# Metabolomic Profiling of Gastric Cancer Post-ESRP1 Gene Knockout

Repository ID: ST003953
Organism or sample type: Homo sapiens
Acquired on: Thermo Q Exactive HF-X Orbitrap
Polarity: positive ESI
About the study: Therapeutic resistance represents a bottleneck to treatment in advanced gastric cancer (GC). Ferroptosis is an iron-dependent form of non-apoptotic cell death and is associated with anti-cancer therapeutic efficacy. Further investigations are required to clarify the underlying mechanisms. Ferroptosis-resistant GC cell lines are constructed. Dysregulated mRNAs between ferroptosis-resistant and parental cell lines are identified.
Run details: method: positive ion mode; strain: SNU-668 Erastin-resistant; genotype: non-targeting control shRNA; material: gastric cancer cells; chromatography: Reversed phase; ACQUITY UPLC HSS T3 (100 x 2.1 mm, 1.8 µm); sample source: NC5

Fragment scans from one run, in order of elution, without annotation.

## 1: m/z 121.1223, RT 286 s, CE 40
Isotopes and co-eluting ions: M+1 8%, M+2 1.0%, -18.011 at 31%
strong (>30%): 79.0548 93.0696 103.0542 104.0579 105.0702 107.0728

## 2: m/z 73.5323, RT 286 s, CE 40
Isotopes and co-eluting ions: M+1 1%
strong (>30%): 62.0243 71.0295
medium (5-30%): 55.0547 62.5250 71.5303 72.0283
weak (<5%): 61.0111 63.0231

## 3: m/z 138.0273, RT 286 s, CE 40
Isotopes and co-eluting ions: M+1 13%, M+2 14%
strong (>30%): 69.0344 115.0116
medium (5-30%): 56.9655 97.0013 122.0110

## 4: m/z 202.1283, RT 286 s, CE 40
strong (>30%): 156.0384
medium (5-30%): 58.9982 78.9615 101.9773 117.0400 118.0651 119.0727 119.9876 157.0416
weak (<5%): 99.0291 100.0241 118.9903 119.0552 137.9974 179.9890 191.9886 192.9853

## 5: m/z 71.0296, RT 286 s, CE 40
strong (>30%): 55.0547 62.0242 71.0295
medium (5-30%): 57.0579 62.5248 63.0233
weak (<5%): 53.8736 54.0343 55.0187

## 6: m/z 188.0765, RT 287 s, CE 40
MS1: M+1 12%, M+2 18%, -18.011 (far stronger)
strong (>30%): 68.9826 86.9930 105.0034 147.0500
medium (5-30%): 118.0656 128.0190 146.0596 165.0623
weak (<5%): 110.0089 123.0128 129.0401 146.0305

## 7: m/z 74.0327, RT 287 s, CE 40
strong (>30%): 62.0243 71.0295
medium (5-30%): 62.5251 71.5301 72.0279
weak (<5%): 63.0230

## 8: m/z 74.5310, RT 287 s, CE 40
strong (>30%): 62.5251 63.0231 71.5301 72.0282
medium (5-30%): 56.0497 57.0340 58.0294 71.0296
weak (<5%): 60.1524 62.0239

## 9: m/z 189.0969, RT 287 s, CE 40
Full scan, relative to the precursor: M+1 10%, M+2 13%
strong (>30%): 68.9826 86.9930 105.0034 147.0497
medium (5-30%): 69.9833 87.9941 106.0045 123.0144 148.0509 165.0611
weak (<5%): 129.0408

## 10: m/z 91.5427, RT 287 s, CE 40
strong (>30%): 71.0296 73.0473 82.0140
medium (5-30%): 56.9656 62.0246 65.0390 70.9987 80.0362 83.0152

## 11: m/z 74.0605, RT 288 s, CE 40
strong (>30%): 62.0243 71.0295 74.0605
medium (5-30%): 62.5247 63.0230 71.5302 72.0282
weak (<5%): 56.0501

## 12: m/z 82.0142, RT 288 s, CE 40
strong (>30%): 62.0243 71.0295
medium (5-30%): 55.0548 82.0141
weak (<5%): 80.0347
